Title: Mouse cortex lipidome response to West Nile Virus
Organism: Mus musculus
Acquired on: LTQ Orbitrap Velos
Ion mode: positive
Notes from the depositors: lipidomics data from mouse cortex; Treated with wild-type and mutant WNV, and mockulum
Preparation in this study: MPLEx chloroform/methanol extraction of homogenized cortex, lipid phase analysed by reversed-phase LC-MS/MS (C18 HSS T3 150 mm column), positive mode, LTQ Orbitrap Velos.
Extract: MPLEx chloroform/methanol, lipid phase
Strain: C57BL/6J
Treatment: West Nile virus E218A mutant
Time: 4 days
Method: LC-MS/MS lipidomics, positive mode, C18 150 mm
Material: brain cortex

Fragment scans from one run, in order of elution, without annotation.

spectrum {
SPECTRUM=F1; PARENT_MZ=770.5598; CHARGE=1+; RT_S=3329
184.016, 36
487.438, 112
514.428, 47
587.983, 136
629.169, 142
629.772, 1000
647.642, 55
711.585, 310
727.603, 62
752.536, 91
}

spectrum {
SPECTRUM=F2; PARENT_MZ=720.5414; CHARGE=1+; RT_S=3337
95.085, 37
109.101, 33
110.104, 36
184.073, 225
239.238, 32
265.251, 48
577.518, 97
578.516, 116
579.524, 1000
}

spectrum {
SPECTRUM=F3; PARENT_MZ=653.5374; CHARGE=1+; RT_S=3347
142.998, 114
145.041, 79
157.052, 114
159.057, 114
161.080, 70
169.032, 120
171.104, 124
172.049, 77
173.081, 89
183.082, 132
184.111, 69
185.077, 111
186.109, 74
187.067, 68
197.116, 103
198.085, 80
199.111, 89
200.075, 76
201.080, 109
202.209, 73
209.129, 76
211.048, 69
212.064, 78
213.088, 75
225.118, 103
239.134, 67
240.070, 71
267.286, 102
268.213, 111
341.289, 580
342.289, 1000
343.285, 461
367.224, 73
368.227, 127
369.343, 99
371.360, 82
}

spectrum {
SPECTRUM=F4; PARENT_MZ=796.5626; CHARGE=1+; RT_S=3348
184.135, 89
627.618, 93
652.914, 108
653.721, 190
655.523, 1000
778.843, 36
}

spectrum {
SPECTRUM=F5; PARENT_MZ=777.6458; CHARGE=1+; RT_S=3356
183.996, 1000
185.124, 59
283.141, 74
361.658, 67
417.316, 172
467.448, 63
622.687, 111
679.725, 40
681.802, 36
759.708, 146
761.458, 57
}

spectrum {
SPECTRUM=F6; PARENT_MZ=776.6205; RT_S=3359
184.042, 1000
185.060, 157
186.089, 154
508.429, 39
635.543, 35
}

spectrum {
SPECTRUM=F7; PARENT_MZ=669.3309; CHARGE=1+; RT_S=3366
277.277, 75
295.249, 819
311.353, 31
339.970, 263
652.216, 1000
}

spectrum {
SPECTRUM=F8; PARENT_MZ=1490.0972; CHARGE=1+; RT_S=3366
603.586, 754
604.571, 1000
605.549, 466
744.568, 503
745.586, 750
746.563, 419
}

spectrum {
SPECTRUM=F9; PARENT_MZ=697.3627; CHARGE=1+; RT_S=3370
283.694, 94
323.295, 630
340.402, 458
424.470, 487
425.926, 59
441.325, 206
457.321, 36
466.550, 207
469.539, 227
470.310, 187
475.478, 133
494.514, 123
504.506, 143
535.542, 68
541.547, 131
563.551, 142
573.458, 732
577.819, 362
583.636, 132
599.489, 979
624.234, 285
639.382, 171
678.598, 62
679.491, 173
680.559, 1000
}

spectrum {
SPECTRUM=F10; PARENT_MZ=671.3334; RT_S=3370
295.332, 371
296.274, 141
297.371, 281
340.038, 79
341.185, 85
342.074, 54
653.004, 67
654.206, 1000
}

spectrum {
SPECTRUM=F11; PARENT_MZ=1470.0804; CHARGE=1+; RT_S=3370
126.089, 60
131.044, 65
184.073, 1000
185.078, 77
187.158, 57
248.951, 61
280.853, 76
330.880, 54
393.709, 68
592.552, 68
595.949, 65
603.544, 102
621.659, 67
883.444, 72
889.250, 66
916.350, 76
923.810, 61
926.182, 82
1101.409, 73
1121.034, 66
1263.692, 79
1297.431, 309
1304.314, 77
}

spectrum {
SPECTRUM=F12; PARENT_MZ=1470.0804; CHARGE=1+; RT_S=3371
336.342, 43
603.852, 39
720.067, 93
720.753, 401
721.722, 1000
722.856, 88
734.666, 99
735.819, 218
744.695, 80
748.701, 155
749.740, 297
762.629, 181
764.525, 36
837.540, 106
904.709, 71
914.154, 53
931.608, 98
967.057, 45
967.848, 62
1358.065, 93
1410.737, 37
}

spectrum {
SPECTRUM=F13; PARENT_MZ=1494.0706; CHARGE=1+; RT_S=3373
603.546, 35
627.606, 50
718.610, 136
719.775, 176
720.604, 1000
726.633, 36
734.612, 140
768.541, 83
774.616, 801
775.605, 125
776.660, 47
788.685, 190
903.652, 41
957.653, 112
1435.301, 36
}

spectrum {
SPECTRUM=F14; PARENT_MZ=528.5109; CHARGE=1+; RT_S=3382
262.363, 1000
}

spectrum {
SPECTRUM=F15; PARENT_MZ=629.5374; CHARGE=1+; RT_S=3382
269.214, 43
270.172, 57
341.311, 525
342.292, 1000
343.271, 555
}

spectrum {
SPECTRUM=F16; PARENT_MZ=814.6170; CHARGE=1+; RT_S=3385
184.023, 1000
185.000, 259
185.988, 86
673.604, 131
771.636, 79
}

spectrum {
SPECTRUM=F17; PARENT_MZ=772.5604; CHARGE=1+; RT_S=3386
273.085, 66
434.355, 40
449.329, 230
465.440, 108
603.702, 118
627.761, 44
629.720, 460
630.728, 331
631.558, 1000
632.205, 126
674.657, 124
684.860, 48
729.788, 102
754.642, 68
}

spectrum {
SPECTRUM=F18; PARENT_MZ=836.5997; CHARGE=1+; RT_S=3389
183.999, 1000
651.577, 712
738.652, 34
777.485, 147
}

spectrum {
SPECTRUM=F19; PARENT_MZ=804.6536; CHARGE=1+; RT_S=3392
391.093, 49
538.581, 42
550.470, 30
613.388, 107
624.799, 1000
626.677, 78
642.586, 257
688.647, 37
720.601, 38
745.547, 37
}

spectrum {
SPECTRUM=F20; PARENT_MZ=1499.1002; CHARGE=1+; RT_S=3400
341.688, 118
508.703, 165
566.836, 60
589.571, 143
604.963, 172
605.771, 214
629.838, 139
639.678, 97
647.561, 108
652.581, 120
729.553, 143
734.692, 125
736.629, 217
747.403, 375
748.644, 1000
749.801, 179
750.607, 146
754.013, 301
754.663, 392
762.345, 120
763.653, 255
765.618, 112
768.896, 493
770.024, 115
826.622, 163
848.677, 215
877.391, 92
1080.000, 101
1087.792, 129
1125.595, 390
1265.400, 142
1276.843, 119
1358.195, 118
1398.088, 179
1440.991, 141
1481.129, 324
}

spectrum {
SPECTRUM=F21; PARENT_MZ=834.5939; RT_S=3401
184.029, 109
649.565, 46
651.651, 198
775.598, 1000
776.566, 34
}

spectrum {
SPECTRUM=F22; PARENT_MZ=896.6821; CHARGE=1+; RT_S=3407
262.061, 85
306.038, 96
314.386, 89
375.229, 66
467.104, 73
511.525, 75
525.180, 31
566.765, 36
580.264, 33
587.685, 35
588.575, 166
590.285, 43
612.537, 33
628.267, 84
636.498, 32
689.514, 198
708.698, 52
711.541, 1000
713.617, 203
733.469, 107
747.473, 100
755.963, 72
774.620, 108
795.887, 76
798.927, 176
808.307, 87
809.577, 442
812.721, 92
826.641, 83
836.545, 62
838.114, 239
855.966, 100
861.761, 76
878.766, 288
880.498, 91
}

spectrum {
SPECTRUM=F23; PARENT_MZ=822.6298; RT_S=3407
184.004, 1000
185.123, 70
462.371, 99
487.348, 33
627.645, 56
639.714, 78
642.693, 347
660.701, 356
661.542, 44
763.516, 610
779.465, 112
804.571, 62
}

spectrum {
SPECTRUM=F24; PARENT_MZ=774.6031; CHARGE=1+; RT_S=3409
184.100, 1000
386.231, 92
390.215, 36
451.338, 58
491.367, 48
509.238, 56
633.608, 58
652.035, 51
656.471, 55
714.009, 41
716.101, 68
730.454, 52
731.607, 792
756.855, 95
}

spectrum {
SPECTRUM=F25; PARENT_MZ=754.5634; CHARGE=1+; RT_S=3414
364.274, 750
365.234, 1000
366.238, 498
389.313, 222
390.293, 484
391.297, 359
613.593, 132
736.559, 347
}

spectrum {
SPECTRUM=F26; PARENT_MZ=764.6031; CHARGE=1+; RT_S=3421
184.005, 1000
184.969, 297
186.020, 108
}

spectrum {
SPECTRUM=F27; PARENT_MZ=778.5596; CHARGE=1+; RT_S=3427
385.267, 171
386.314, 297
387.328, 226
389.336, 85
390.280, 246
392.290, 637
393.334, 1000
394.317, 439
760.613, 466
}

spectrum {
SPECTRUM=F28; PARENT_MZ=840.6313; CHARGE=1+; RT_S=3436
184.082, 1000
185.001, 212
185.965, 71
526.477, 40
655.492, 150
797.775, 31
}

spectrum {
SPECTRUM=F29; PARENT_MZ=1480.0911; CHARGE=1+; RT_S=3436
385.289, 203
386.202, 384
389.353, 111
390.234, 89
392.111, 548
393.293, 104
561.409, 127
562.609, 157
636.726, 102
702.600, 298
704.408, 86
718.383, 592
734.311, 46
776.813, 488
777.677, 1000
778.616, 876
954.033, 278
1339.054, 104
1421.279, 196
}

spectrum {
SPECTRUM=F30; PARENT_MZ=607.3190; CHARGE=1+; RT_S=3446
147.117, 20
148.120, 16
223.051, 89
224.055, 50
225.054, 17
225.074, 14
226.071, 17
241.062, 45
242.065, 39
243.068, 18
279.114, 369
280.117, 459
281.120, 235
297.124, 62
298.127, 82
299.130, 61
335.176, 37
336.181, 47
337.183, 46
343.085, 26
344.089, 51
345.091, 34
354.193, 23
362.099, 26
363.101, 26
400.149, 20
401.154, 18
419.166, 19
438.129, 18
439.134, 18
494.191, 43
495.196, 74
551.257, 58
607.321, 1000
}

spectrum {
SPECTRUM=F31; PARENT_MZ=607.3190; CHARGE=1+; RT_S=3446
159.101, 78
223.038, 159
224.100, 209
224.950, 105
241.152, 174
242.065, 196
243.104, 125
265.281, 97
271.188, 125
272.146, 189
273.175, 140
279.135, 577
280.079, 645
281.054, 356
297.080, 118
298.089, 241
299.142, 198
335.121, 284
336.211, 301
337.178, 555
344.269, 121
345.198, 103
354.184, 111
355.171, 69
399.213, 70
400.081, 86
438.171, 63
439.231, 60
486.181, 66
493.415, 91
494.278, 217
495.225, 609
549.601, 77
550.361, 406
551.266, 1000
552.169, 83
}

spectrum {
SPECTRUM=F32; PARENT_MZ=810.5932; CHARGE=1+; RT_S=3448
146.982, 1000
184.073, 290
467.253, 44
605.549, 432
627.532, 648
751.523, 154
810.597, 57
}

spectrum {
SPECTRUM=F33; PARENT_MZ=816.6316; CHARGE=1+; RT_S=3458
166.890, 67
183.994, 1000
185.171, 593
186.173, 326
301.185, 50
466.411, 133
675.587, 425
693.659, 223
694.598, 91
718.805, 178
739.264, 190
773.571, 412
783.094, 82
}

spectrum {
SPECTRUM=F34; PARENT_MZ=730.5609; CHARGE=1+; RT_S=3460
95.085, 57
97.101, 46
109.101, 38
135.116, 34
292.299, 50
293.302, 74
339.288, 657
340.292, 1000
341.294, 581
390.275, 99
391.278, 165
392.282, 97
}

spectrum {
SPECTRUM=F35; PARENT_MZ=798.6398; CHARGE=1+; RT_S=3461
264.263, 37
414.402, 35
505.324, 145
617.711, 49
657.549, 264
658.781, 61
675.698, 150
755.616, 1000
756.642, 78
}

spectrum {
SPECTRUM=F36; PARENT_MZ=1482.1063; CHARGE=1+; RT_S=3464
339.373, 44
340.239, 44
362.657, 87
390.296, 296
391.284, 66
392.355, 453
393.454, 134
462.362, 139
484.271, 36
562.085, 75
564.466, 69
587.569, 48
588.493, 102
605.761, 64
611.307, 106
611.962, 33
612.648, 65
720.565, 74
728.712, 374
729.702, 649
730.724, 192
735.704, 62
752.561, 371
753.682, 1000
754.570, 659
755.571, 33
778.893, 170
811.745, 37
859.541, 35
978.990, 56
979.867, 145
980.938, 70
1000.923, 52
1002.030, 122
1002.819, 153
}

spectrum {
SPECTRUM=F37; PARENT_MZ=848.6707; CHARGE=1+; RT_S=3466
184.050, 903
346.286, 742
383.255, 175
564.652, 745
566.562, 869
636.535, 885
706.051, 856
750.715, 1000
789.569, 513
809.541, 638
831.201, 608
}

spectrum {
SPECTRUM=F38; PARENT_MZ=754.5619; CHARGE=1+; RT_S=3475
361.307, 155
362.296, 271
363.303, 144
390.290, 70
392.349, 686
393.302, 1000
394.301, 605
574.672, 97
592.710, 45
613.604, 55
736.606, 306
}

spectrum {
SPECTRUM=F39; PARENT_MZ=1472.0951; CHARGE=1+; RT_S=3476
392.319, 644
496.428, 76
579.612, 1000
611.625, 279
629.618, 96
720.426, 662
752.557, 499
818.704, 53
821.363, 118
871.533, 32
970.788, 183
1108.820, 68
1155.149, 49
1413.351, 74
1430.119, 62
1453.873, 122
}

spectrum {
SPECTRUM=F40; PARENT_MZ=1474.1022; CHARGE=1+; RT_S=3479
361.311, 31
362.276, 53
363.438, 34
389.276, 61
392.315, 309
393.306, 234
467.357, 36
579.585, 593
580.625, 876
581.606, 256
582.363, 39
611.581, 41
612.699, 41
613.641, 65
630.595, 36
686.510, 41
720.659, 396
721.601, 658
722.632, 261
728.621, 37
735.468, 35
736.488, 38
752.628, 454
753.607, 1000
754.631, 680
834.637, 36
851.585, 63
970.723, 97
971.951, 130
972.913, 137
1333.192, 57
1456.082, 40
}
